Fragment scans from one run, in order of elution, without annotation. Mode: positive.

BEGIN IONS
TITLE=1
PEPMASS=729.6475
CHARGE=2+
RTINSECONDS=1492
429.3853 22
412.3570 69
401.3520 47
386.3417 43
385.3280 26
384.3255 100
145.1013 14
131.0854 28
117.0698 25
105.0698 51
END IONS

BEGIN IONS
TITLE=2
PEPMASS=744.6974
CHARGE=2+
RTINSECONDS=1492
667.6121 10
403.3669 21
401.3519 33
386.3412 100
384.3255 66
355.2991 12
131.0855 16
105.0698 46
60.0810 17
59.0606 11
END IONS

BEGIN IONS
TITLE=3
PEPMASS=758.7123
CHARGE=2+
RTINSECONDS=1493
431.3983 21
414.3719 76
401.3512 34
386.3391 14
384.3246 75
355.2989 9
131.0851 10
105.0697 45
74.0963 100
58.0652 8
END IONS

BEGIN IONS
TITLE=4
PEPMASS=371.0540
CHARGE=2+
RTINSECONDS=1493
310.9966 6
268.9495 6
195.0360 100
147.0651 9
129.0545 17
116.9679 50
111.0440 13
101.0597 12
71.0856 4
57.0700 4
END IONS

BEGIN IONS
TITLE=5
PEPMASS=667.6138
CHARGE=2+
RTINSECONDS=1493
649.6508 44
386.3412 100
385.4068 20
384.4016 28
384.3258 39
383.3927 32
382.3857 29
131.0853 16
105.0698 71
100.1120 49
END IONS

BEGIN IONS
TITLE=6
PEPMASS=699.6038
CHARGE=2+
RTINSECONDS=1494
401.3509 36
400.3624 21
399.3353 32
384.3253 100
382.3095 36
355.2979 14
131.0852 32
122.0963 19
117.0696 18
105.0697 87
END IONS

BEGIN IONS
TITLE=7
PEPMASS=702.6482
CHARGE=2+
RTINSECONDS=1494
666.5994 15
402.3556 47
401.3524 37
385.3287 100
384.3254 87
358.3098 15
356.3026 14
131.0855 23
117.0697 21
105.0698 36
END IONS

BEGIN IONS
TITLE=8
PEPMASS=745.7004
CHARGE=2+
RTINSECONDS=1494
665.5944 13
402.3549 15
401.3520 50
387.3445 45
386.3408 38
385.3285 31
384.3252 100
355.2979 12
131.0854 17
105.0698 49
END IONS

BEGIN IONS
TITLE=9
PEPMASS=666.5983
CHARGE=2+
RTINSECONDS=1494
648.6472 85
384.4019 72
383.3992 48
382.3863 69
381.3835 56
367.3758 15
365.3608 16
117.1385 24
101.1153 17
100.1120 100
END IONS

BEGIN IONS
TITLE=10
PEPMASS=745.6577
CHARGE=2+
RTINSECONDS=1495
402.3563 15
401.3530 54
387.3448 48
386.3413 42
385.3279 36
384.3255 100
355.2998 14
131.0851 20
117.0698 15
105.0698 45
END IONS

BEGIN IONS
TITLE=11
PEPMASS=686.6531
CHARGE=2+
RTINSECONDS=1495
404.3712 16
403.3687 14
402.3547 17
387.3445 100
386.3411 91
385.3287 52
384.3255 44
131.0854 16
106.0732 17
105.0698 81
END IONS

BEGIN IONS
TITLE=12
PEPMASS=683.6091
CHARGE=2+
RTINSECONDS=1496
647.6349 91
401.3525 34
384.3256 100
383.3900 58
382.3866 85
381.3831 37
365.3604 19
131.0854 23
105.0698 33
100.1120 55
END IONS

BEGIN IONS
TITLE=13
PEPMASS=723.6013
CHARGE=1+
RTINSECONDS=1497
723.5999 100
669.4178 1
526.0371 1
462.7870 1
222.2152 1
180.8128 1
176.2108 1
76.9153 1
59.0607 2
59.0494 2
END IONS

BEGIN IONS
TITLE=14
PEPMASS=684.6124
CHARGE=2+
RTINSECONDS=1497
648.6359 45
402.3557 31
401.3517 27
385.3285 100
384.3255 63
383.3897 31
382.3867 33
131.0855 27
105.0699 36
100.1118 27
END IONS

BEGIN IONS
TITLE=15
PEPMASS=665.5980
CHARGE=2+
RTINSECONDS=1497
647.6439 71
384.3259 4
383.3989 100
381.3835 95
366.3723 23
364.3568 22
117.1386 20
100.1120 92
83.0856 4
55.0545 2
END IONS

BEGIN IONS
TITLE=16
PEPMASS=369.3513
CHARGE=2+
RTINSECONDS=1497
369.3503 50
215.2124 23
198.1851 100
197.2012 24
161.1321 28
147.1165 36
135.1169 27
109.1009 28
95.0853 33
81.0697 21
END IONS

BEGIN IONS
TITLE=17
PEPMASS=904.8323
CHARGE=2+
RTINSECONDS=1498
605.5461 96
603.5333 97
109.1011 43
97.1013 43
95.0855 100
85.1011 45
83.0854 56
81.0699 67
71.0854 55
67.0541 42
END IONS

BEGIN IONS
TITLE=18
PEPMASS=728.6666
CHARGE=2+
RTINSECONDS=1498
665.5970 9
401.3527 43
386.3405 26
384.3255 100
382.3853 7
355.2988 16
131.0853 15
122.0959 7
117.0697 10
105.0697 29
END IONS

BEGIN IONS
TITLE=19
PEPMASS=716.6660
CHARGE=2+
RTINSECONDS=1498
403.3691 24
401.3521 31
387.3428 10
386.3411 100
384.3257 59
358.3099 17
355.3011 9
131.0853 12
117.0699 8
105.0698 54
END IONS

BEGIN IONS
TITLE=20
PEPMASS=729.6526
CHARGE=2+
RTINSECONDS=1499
429.3842 21
412.3566 61
401.3518 43
386.3408 35
385.3307 26
384.3256 100
145.1010 11
131.0857 30
117.0698 22
105.0699 52
END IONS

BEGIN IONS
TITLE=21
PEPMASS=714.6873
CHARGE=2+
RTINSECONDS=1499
415.3759 18
414.3728 16
403.3681 16
401.3494 4
386.3410 100
385.3301 10
384.3263 13
131.0855 5
122.0963 7
105.0698 56
END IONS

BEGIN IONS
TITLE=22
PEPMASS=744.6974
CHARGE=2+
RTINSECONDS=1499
403.3677 27
401.3523 34
386.3411 100
384.3256 76
355.2977 9
131.0854 12
122.0961 8
105.0698 50
60.0809 15
59.0606 12
END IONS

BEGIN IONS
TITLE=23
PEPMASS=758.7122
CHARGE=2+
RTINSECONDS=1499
431.3991 16
414.3726 95
401.3526 30
386.3405 13
384.3249 69
355.2991 13
131.0854 14
105.0698 50
74.0964 100
58.0652 13
END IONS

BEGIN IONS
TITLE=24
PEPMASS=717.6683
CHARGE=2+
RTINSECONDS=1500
417.3460 26
401.3522 44
387.3440 33
386.3415 24
385.3289 26
384.3254 95
382.3102 24
372.3244 24
131.0855 22
105.0698 100
END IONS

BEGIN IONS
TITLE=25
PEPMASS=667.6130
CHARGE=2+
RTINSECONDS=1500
649.6516 49
386.3415 100
384.4009 32
384.3256 47
383.3939 35
382.3880 33
381.3839 17
131.0854 24
105.0698 84
100.1120 57
END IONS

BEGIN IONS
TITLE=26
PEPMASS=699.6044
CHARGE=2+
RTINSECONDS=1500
417.3451 16
401.3526 41
400.3644 21
399.3365 29
384.3253 100
382.3091 26
131.0859 27
122.0963 19
117.0697 16
105.0698 71
END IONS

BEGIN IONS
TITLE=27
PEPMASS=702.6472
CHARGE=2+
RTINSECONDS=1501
666.6005 11
402.3556 50
401.3524 34
385.3287 100
384.3256 84
358.3097 15
356.3033 15
131.0855 25
117.0697 19
105.0698 37
END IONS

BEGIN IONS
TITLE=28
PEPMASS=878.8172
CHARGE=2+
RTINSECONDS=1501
607.5626 39
605.5539 57
579.5313 62
577.5169 100
97.1012 34
95.0854 49
85.1011 40
83.0854 38
81.0697 34
71.0854 47
END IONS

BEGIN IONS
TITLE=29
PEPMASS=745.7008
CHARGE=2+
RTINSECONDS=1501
665.5946 20
402.3535 14
401.3529 57
387.3447 41
386.3418 31
385.3295 33
384.3255 100
131.0853 14
117.0698 15
105.0697 51
END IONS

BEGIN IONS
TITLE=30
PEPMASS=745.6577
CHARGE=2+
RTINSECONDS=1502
665.5986 20
404.3712 12
402.3553 16
401.3526 78
387.3446 36
386.3415 29
385.3292 26
384.3256 100
355.2985 13
105.0699 28
END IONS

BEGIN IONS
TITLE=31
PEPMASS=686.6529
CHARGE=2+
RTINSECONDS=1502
404.3713 16
403.3665 16
402.3553 17
401.3532 13
387.3445 100
386.3410 87
385.3286 55
384.3254 36
131.0854 14
105.0698 56
END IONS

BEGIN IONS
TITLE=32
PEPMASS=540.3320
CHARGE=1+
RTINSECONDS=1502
483.0214 100
348.8344 100
217.9791 88
130.1330 80
126.9692 80
52.0236 64
END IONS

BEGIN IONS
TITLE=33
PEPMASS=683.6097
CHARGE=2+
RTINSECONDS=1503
647.6349 82
401.3522 35
384.3257 100
383.3899 50
382.3866 74
381.3830 35
131.0855 22
117.0698 16
105.0698 27
100.1120 47
END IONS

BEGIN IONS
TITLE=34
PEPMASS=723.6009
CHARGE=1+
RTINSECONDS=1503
723.6004 100
439.2761 2
160.9611 1
108.1318 1
59.0605 4
59.0493 3
58.9513 1
54.0748 1
END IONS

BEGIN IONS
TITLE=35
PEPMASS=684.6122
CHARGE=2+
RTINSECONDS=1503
648.6377 54
402.3557 33
401.3529 29
385.3291 100
384.3254 95
383.3904 46
382.3866 45
131.0854 40
105.0698 57
100.1121 32
END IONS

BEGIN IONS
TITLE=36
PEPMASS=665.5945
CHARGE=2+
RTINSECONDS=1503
647.6439 57
384.3228 4
383.3989 99
381.3834 95
366.3723 23
364.3563 23
117.1384 22
100.1120 100
83.0855 5
55.0544 3
END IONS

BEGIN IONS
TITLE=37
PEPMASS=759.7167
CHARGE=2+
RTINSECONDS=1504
415.3753 23
414.3714 16
402.3545 13
401.3506 12
385.3288 16
384.3256 21
105.0699 17
74.0964 46
59.0605 100
58.0653 6
END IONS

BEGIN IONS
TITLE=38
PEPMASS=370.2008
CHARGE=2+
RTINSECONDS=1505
370.2006 100
352.1901 3
328.1532 9
199.1876 3
198.1856 4
133.0650 3
107.0492 3
86.0599 3
84.0807 9
70.0650 2
END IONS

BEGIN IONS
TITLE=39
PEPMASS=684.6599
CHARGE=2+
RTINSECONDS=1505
648.6403 45
402.3560 33
385.3289 100
384.3258 70
383.3900 35
382.3858 31
131.0856 27
117.0693 25
105.0697 50
100.1117 25
END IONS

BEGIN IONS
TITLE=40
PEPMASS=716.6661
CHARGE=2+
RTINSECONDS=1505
403.3687 23
401.3532 33
386.3412 100
384.3256 64
358.3103 21
355.2978 9
131.0852 14
122.0966 11
117.0695 12
105.0698 55
END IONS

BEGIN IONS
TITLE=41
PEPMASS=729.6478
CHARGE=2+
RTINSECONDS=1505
429.3825 28
412.3568 72
401.3527 53
386.3414 36
385.3285 25
384.3257 100
355.2971 17
131.0856 32
117.0695 25
105.0698 52
END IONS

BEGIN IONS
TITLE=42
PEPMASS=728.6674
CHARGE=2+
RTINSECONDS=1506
665.5980 6
401.3526 38
386.3403 26
384.3252 100
382.3868 7
355.2971 9
131.0853 15
122.0964 7
117.0700 9
105.0698 32
END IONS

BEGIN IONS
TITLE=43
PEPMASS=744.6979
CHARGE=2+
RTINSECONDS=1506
667.6151 10
403.3675 26
401.3514 36
386.3413 100
384.3253 77
131.0854 16
117.0695 9
105.0697 53
60.0810 17
59.0604 10
END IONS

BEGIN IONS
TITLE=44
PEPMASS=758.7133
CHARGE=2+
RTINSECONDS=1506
431.3988 19
414.3722 74
401.3526 35
386.3401 21
384.3256 77
131.0855 12
117.0698 10
105.0698 41
74.0963 100
58.0651 12
END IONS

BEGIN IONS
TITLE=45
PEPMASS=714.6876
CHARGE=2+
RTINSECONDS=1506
415.3751 21
414.3701 17
403.3678 16
386.3412 100
385.3305 9
384.3269 11
131.0853 6
122.0965 6
106.0731 5
105.0698 57
END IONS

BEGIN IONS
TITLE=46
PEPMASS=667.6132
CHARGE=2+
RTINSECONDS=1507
649.6487 52
386.3414 100
385.4064 26
384.4026 40
384.3261 46
383.3934 34
382.3867 36
381.3846 21
105.0698 94
100.1121 59
END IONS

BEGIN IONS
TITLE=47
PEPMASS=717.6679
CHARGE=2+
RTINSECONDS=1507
417.3472 30
401.3523 42
387.3452 36
386.3416 22
385.3297 21
384.3251 96
382.3105 24
372.3253 29
131.0856 25
105.0698 100
END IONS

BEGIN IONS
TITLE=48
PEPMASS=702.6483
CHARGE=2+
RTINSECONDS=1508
666.5995 12
402.3557 45
401.3521 37
385.3289 100
384.3257 82
358.3097 12
356.3023 14
131.0854 25
117.0698 19
105.0698 37
END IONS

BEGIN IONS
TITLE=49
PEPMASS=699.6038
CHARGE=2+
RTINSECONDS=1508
417.3448 25
401.3521 42
400.3634 20
399.3359 34
384.3249 100
382.3087 36
131.0854 23
122.0963 17
117.0697 15
105.0698 81
END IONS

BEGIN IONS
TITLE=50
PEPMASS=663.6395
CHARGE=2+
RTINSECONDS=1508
645.6282 28
607.3962 5
551.3284 25
495.2653 55
439.2029 29
383.1404 8
381.3828 100
364.3554 22
117.1384 10
100.1119 49
END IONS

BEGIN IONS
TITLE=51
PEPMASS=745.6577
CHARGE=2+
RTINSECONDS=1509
665.5947 14
402.3559 23
401.3525 60
387.3440 54
386.3407 43
385.3285 39
384.3255 100
355.2990 13
131.0856 17
105.0697 38
END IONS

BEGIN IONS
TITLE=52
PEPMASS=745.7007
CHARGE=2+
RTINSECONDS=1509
404.3719 14
403.3661 14
402.3568 17
401.3534 53
387.3445 45
386.3409 40
385.3287 33
384.3253 100
131.0855 18
105.0699 46
END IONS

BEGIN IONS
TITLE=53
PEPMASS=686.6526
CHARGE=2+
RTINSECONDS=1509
404.3712 17
403.3685 12
402.3559 18
387.3443 100
386.3411 94
385.3290 52
384.3252 37
131.0855 16
106.0731 17
105.0698 83
END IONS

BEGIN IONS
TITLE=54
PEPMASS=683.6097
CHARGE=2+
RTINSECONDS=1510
647.6341 88
401.3511 30
384.3254 100
383.3894 60
382.3864 95
381.3833 42
365.3600 22
131.0853 24
105.0698 35
100.1119 62
END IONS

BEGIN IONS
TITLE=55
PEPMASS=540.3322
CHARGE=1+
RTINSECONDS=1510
524.6238 100
267.1333 95
245.8139 87
199.8684 91
118.8377 100
101.0600 89
59.0493 76
END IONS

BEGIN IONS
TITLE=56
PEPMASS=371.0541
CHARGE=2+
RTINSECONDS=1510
329.0075 7
310.9961 5
268.9494 7
195.0359 100
147.0652 11
129.0544 20
116.9678 53
111.0439 15
101.0598 11
71.0854 5
END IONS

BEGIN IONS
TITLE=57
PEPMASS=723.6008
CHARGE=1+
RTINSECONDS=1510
723.6001 100
484.2836 2
212.9057 1
152.0030 2
121.0520 1
103.0029 1
86.9722 2
80.9068 1
59.0606 2
59.0493 4
END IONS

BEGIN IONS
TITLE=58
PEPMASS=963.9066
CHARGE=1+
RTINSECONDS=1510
645.6277 83
381.3831 100
364.3566 30
355.9587 2
127.9739 2
117.1379 4
100.1120 36
89.0904 2
END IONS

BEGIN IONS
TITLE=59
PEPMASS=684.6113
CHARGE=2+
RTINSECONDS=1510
648.6376 48
402.3557 33
385.3283 99
384.3257 100
383.3902 35
382.3865 41
131.0853 30
117.0699 30
105.0697 69
100.1121 29
END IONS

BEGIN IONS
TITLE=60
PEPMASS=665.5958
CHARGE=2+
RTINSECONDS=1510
647.6444 64
384.3251 4
383.3992 95
381.3834 100
366.3726 23
364.3569 23
117.1386 21
100.1120 92
91.9913 2
83.0854 5
END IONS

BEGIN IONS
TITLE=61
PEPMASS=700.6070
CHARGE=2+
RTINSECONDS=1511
402.3543 27
401.3546 36
386.3427 68
385.3287 71
384.3262 74
383.3134 22
131.0856 20
122.0964 24
117.0698 25
105.0697 100
END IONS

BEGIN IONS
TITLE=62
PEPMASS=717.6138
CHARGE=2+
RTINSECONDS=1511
417.3465 30
401.3534 32
399.3372 22
387.3437 34
386.3407 24
385.3279 23
384.3255 90
131.0854 24
117.0696 20
105.0697 100
END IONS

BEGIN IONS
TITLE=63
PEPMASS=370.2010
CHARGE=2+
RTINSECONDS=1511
370.2006 100
352.1888 4
328.1538 8
199.1883 4
198.1850 4
145.0642 2
133.0645 3
86.0599 3
84.0807 8
70.0648 2
END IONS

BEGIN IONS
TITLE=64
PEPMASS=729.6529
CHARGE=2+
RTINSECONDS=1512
429.3824 28
412.3566 68
401.3521 44
386.3421 45
385.3301 20
384.3258 100
355.2988 13
131.0854 33
117.0697 22
105.0699 56
END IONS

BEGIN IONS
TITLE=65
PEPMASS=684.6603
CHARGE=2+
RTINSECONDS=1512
648.6376 52
402.3542 33
401.3535 29
385.3288 100
384.3253 77
383.3897 38
382.3861 41
131.0854 36
105.0697 59
100.1120 37
END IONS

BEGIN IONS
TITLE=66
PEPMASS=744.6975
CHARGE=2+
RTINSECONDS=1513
667.6163 9
403.3675 28
401.3519 34
386.3414 100
384.3257 73
355.3004 9
131.0855 15
105.0698 49
60.0809 18
59.0606 14
END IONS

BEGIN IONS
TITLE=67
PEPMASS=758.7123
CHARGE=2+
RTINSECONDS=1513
431.4003 16
414.3718 67
401.3509 33
386.3429 19
384.3255 72
355.2965 11
131.0853 16
105.0697 36
74.0964 100
58.0653 10
END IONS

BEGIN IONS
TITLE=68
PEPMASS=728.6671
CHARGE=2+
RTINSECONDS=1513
401.3514 43
386.3420 31
384.3253 100
382.3876 7
355.2991 14
145.1007 8
131.0855 14
122.0962 8
117.0697 12
105.0698 38
END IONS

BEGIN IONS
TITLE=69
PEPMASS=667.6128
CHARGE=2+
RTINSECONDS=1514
649.6506 39
386.3406 100
385.4039 22
384.4014 32
384.3249 50
383.3931 31
382.3861 29
131.0856 22
105.0698 85
100.1120 53
END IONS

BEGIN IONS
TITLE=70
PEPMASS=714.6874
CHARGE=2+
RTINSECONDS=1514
415.3768 20
414.3727 21
403.3684 16
402.3565 5
386.3412 100
385.3291 9
384.3255 15
122.0966 8
106.0733 5
105.0698 64
END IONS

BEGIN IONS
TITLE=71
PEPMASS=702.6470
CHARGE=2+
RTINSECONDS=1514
666.5988 12
402.3555 45
401.3521 32
385.3290 100
384.3254 72
358.3097 13
356.3013 12
131.0855 22
117.0697 18
105.0698 35
END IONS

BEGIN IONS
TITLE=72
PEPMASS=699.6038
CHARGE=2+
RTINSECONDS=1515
401.3521 33
400.3633 20
400.3177 12
399.3377 23
384.3257 100
382.3102 33
131.0855 26
122.0963 15
117.0697 16
105.0698 70
END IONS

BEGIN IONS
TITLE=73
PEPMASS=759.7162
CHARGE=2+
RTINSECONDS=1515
415.3751 21
414.3715 13
402.3563 8
401.3531 11
385.3288 17
384.3249 18
105.0699 14
91.9921 7
74.0964 41
59.0605 100
END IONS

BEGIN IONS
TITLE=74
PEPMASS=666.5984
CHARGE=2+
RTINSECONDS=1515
648.6476 80
384.4019 71
383.3987 51
382.3866 69
381.3832 53
367.3751 15
365.3609 17
117.1384 20
101.1152 15
100.1119 100
END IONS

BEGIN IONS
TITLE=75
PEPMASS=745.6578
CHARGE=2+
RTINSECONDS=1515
665.5977 19
402.3567 19
401.3526 72
387.3448 46
386.3412 41
385.3283 40
384.3259 100
131.0857 20
105.0697 52
60.0809 15
END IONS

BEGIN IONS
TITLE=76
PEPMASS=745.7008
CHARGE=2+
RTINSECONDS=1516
402.3561 20
401.3526 63
387.3443 50
386.3403 37
385.3289 31
384.3256 100
355.2971 16
131.0854 16
117.0697 15
105.0698 44
END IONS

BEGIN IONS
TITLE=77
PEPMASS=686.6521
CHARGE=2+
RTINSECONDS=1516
404.3725 16
402.3555 18
387.3445 100
386.3411 95
385.3289 63
384.3258 40
131.0854 16
117.0697 14
106.0731 17
105.0698 91
END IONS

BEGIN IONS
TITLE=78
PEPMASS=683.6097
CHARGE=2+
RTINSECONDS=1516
647.6355 82
401.3523 33
384.3254 100
383.3898 48
382.3866 86
381.3837 37
131.0854 25
105.0696 34
101.1153 19
100.1119 59
END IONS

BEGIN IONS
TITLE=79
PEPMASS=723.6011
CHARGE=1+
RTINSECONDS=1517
723.5995 100
517.3263 1
495.2724 2
411.9209 1
335.9238 1
199.0276 1
91.9913 2
67.0993 1
59.0605 4
59.0493 2
END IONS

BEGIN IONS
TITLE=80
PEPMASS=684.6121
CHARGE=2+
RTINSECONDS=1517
648.6378 52
402.3550 33
401.3520 19
385.3286 100
384.3258 75
383.3884 41
382.3865 35
131.0854 25
105.0698 57
100.1118 24
END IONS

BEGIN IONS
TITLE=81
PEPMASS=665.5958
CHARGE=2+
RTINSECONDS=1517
647.6436 72
384.3238 5
383.3989 100
381.3835 100
366.3723 21
364.3565 25
117.1384 21
100.1119 95
83.0855 5
55.0545 3
END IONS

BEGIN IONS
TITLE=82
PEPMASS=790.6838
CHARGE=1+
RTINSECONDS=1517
251.6875 66
171.2655 58
126.0489 51
97.9271 52
92.2106 48
88.1639 56
60.1580 48
59.0493 100
END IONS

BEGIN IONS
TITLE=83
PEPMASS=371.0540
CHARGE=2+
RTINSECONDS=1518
310.9962 5
268.9499 6
195.0360 100
147.0651 11
129.0546 20
116.9679 49
111.0440 14
101.0596 13
71.0855 6
57.0700 5
END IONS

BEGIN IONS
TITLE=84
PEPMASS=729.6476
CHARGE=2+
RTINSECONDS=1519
429.3824 29
412.3578 62
401.3522 42
386.3411 39
385.3308 20
384.3256 100
355.2990 16
131.0853 31
117.0697 29
105.0697 58
END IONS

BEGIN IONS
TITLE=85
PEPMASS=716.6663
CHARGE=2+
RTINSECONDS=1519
403.3681 22
401.3516 30
387.3430 9
386.3412 100
384.3252 71
358.3098 19
355.2989 10
131.0853 12
117.0698 9
105.0697 48
END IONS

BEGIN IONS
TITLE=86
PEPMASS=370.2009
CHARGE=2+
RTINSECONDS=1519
370.2008 100
328.1550 10
161.1324 10
148.1200 7
147.1166 11
135.1168 7
109.1009 8
95.0854 9
84.0807 7
81.0698 7
END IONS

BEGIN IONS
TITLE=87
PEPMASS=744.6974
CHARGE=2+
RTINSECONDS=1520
667.6127 10
403.3670 24
401.3521 35
386.3412 100
384.3253 67
131.0854 14
122.0959 9
105.0697 50
60.0809 15
59.0606 11
END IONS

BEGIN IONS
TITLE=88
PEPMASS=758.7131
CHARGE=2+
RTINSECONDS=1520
431.3993 13
414.3723 80
401.3516 37
386.3410 17
384.3257 78
131.0857 22
117.0696 11
105.0699 42
74.0963 100
58.0653 11
END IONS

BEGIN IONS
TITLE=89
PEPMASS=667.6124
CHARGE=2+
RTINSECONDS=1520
649.6489 43
386.3412 100
385.4059 19
384.4017 31
384.3260 45
383.3942 34
382.3869 29
131.0852 17
105.0698 94
100.1120 46
END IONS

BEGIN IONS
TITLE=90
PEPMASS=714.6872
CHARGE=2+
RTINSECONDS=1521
415.3762 24
414.3719 21
403.3676 20
401.3527 6
386.3413 100
385.3292 13
384.3245 15
122.0965 7
106.0731 7
105.0697 63
END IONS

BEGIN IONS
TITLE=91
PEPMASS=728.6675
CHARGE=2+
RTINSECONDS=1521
665.5934 8
403.3658 7
401.3523 46
386.3427 30
384.3257 100
355.2987 13
145.1008 8
131.0859 19
117.0698 12
105.0697 40
END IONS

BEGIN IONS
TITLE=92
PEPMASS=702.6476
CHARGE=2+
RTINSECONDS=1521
666.5997 12
402.3553 48
401.3514 33
385.3287 100
384.3254 81
358.3091 11
356.3013 16
131.0854 25
117.0697 19
105.0697 40
END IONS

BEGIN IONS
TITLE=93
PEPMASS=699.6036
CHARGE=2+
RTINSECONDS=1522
417.3438 21
401.3521 28
400.3572 16
399.3359 25
384.3253 100
382.3098 37
355.2989 14
131.0853 23
117.0697 19
105.0698 68
END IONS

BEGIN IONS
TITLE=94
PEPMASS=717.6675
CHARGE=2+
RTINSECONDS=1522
417.3474 23
401.3520 40
387.3449 39
386.3415 23
385.3285 23
384.3254 100
372.3251 27
131.0852 29
122.0962 23
105.0697 95
END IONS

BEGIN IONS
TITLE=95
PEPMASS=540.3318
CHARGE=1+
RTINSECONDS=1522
498.2689 100
222.1332 73
186.2410 99
135.0300 74
110.0259 71
END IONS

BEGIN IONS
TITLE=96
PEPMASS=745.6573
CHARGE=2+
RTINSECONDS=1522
665.5992 14
402.3552 15
401.3525 52
387.3444 47
386.3411 35
385.3287 33
384.3255 100
355.2981 17
131.0853 19
105.0698 44
END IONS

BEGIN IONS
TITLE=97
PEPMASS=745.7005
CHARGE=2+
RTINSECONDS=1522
402.3578 17
401.3524 65
387.3446 46
386.3404 42
385.3279 28
384.3255 100
355.3002 14
131.0854 13
117.0698 13
105.0698 45
END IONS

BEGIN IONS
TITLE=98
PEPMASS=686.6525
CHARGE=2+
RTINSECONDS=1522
404.3701 12
403.3676 13
402.3550 17
387.3442 100
386.3409 86
385.3287 51
384.3255 34
131.0855 15
106.0730 18
105.0697 85
END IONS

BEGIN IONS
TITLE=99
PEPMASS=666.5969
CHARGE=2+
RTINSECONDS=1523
648.6474 78
384.4020 62
383.3990 50
382.3862 67
381.3833 49
367.3755 17
365.3612 15
117.1385 20
101.1152 14
100.1119 100
END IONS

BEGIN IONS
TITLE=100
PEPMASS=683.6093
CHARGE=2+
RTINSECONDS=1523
647.6346 90
401.3518 29
384.3255 100
383.3899 59
382.3866 82
381.3836 40
365.3600 20
131.0853 22
105.0697 34
100.1119 60
END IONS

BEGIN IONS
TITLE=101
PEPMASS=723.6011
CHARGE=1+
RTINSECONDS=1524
723.6002 100
484.3961 2
91.9977 2
76.9683 1
59.0605 4
59.0494 3
END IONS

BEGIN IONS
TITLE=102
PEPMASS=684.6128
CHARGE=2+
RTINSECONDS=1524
648.6364 44
402.3557 28
401.3541 26
385.3282 100
384.3255 80
383.3890 26
382.3863 41
131.0854 29
105.0697 54
100.1120 31
END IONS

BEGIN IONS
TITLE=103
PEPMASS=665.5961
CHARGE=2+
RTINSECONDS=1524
647.6440 65
384.3255 4
383.3988 100
381.3831 97
366.3722 24
364.3567 25
131.0851 2
117.1384 21
100.1119 94
83.0854 4
END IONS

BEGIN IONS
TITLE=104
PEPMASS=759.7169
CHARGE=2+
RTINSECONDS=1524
415.3741 23
414.3714 14
402.3550 9
401.3517 7
386.3402 5
385.3268 15
384.3268 17
105.0698 16
74.0964 45
59.0605 100
END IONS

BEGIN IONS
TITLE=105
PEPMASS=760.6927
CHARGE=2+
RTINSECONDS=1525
665.5958 19
401.3517 54
384.3253 100
367.2978 6
355.2990 14
131.0853 16
117.0698 10
105.0698 20
60.0808 8
59.0605 17
END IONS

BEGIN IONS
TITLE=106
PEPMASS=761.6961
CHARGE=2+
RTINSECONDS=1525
666.5995 29
402.3557 66
401.3518 44
385.3285 100
384.3253 87
131.0853 21
117.0694 15
105.0697 28
60.0809 15
59.0606 18
END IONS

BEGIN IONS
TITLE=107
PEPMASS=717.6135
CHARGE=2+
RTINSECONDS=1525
417.3465 31
401.3517 46
399.3365 21
387.3442 41
386.3408 30
385.3276 29
384.3253 99
372.3262 24
131.0854 25
105.0698 100
END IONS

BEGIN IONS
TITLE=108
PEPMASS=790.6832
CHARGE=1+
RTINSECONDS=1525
332.1718 50
181.7783 42
117.0912 39
106.9059 49
59.0493 100
END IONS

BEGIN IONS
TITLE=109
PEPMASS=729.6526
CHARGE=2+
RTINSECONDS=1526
429.3847 24
412.3571 68
401.3523 45
386.3419 34
385.3301 18
384.3254 100
355.2975 13
131.0853 33
117.0697 22
105.0697 59
END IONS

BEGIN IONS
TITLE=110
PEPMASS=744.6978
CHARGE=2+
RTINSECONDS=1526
403.3677 27
401.3517 35
386.3413 100
384.3253 76
131.0853 14
122.0962 10
117.0697 10
105.0698 50
60.0809 15
59.0605 13
END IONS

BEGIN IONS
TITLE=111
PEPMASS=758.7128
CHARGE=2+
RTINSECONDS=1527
431.3993 13
414.3712 75
401.3518 39
386.3397 17
384.3252 72
355.2983 10
131.0856 12
105.0697 47
74.0963 100
58.0653 12
END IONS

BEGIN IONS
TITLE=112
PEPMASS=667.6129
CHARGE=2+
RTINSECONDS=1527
649.6488 42
386.3410 100
385.4067 18
384.4021 35
384.3259 42
383.3921 26
382.3858 31
131.0854 19
105.0697 94
100.1118 48
END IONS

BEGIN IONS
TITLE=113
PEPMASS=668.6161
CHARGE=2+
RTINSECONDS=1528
650.6525 18
387.3442 98
386.3410 73
385.3289 35
384.4019 16
384.3247 21
131.0852 19
106.0732 24
105.0697 100
100.1122 17
END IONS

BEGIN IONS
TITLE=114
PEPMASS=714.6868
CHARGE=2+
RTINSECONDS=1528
415.3750 28
414.3732 18
403.3679 18
401.3520 6
386.3411 100
385.3285 12
384.3263 15
131.0853 6
122.0963 8
105.0698 55
END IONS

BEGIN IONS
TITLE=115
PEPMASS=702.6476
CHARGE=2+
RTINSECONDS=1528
666.6021 14
402.3553 46
401.3522 38
385.3287 100
384.3254 77
358.3099 14
356.3026 16
131.0854 22
117.0697 21
105.0697 36
END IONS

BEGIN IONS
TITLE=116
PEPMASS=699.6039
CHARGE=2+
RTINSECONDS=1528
417.3459 16
401.3521 31
400.3651 23
399.3337 30
384.3255 100
382.3092 31
145.1007 16
131.0857 22
117.0697 16
105.0699 81
END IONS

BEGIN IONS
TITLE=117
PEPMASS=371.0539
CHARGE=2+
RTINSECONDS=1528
310.9968 5
268.9502 8
195.0359 100
147.0650 10
129.0545 19
116.9678 55
111.0440 15
101.0595 12
71.0855 6
57.0700 5
END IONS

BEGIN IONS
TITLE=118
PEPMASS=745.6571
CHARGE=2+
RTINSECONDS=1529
665.6016 16
402.3553 19
401.3521 66
387.3445 50
386.3412 44
385.3289 39
384.3257 100
131.0855 16
105.0697 49
60.0808 13
END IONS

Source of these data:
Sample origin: Homo sapiens
Acquired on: Thermo Q Exactive Orbitrap
Preparation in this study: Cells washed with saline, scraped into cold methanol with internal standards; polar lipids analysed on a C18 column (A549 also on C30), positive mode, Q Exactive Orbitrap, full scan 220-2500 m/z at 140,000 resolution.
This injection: material: lung cancer cells; method: reversed phase C30, positive mode; strain: A549; treatment: 13C3 serine tracer; genotype: wild type; time: 24 hours
Project: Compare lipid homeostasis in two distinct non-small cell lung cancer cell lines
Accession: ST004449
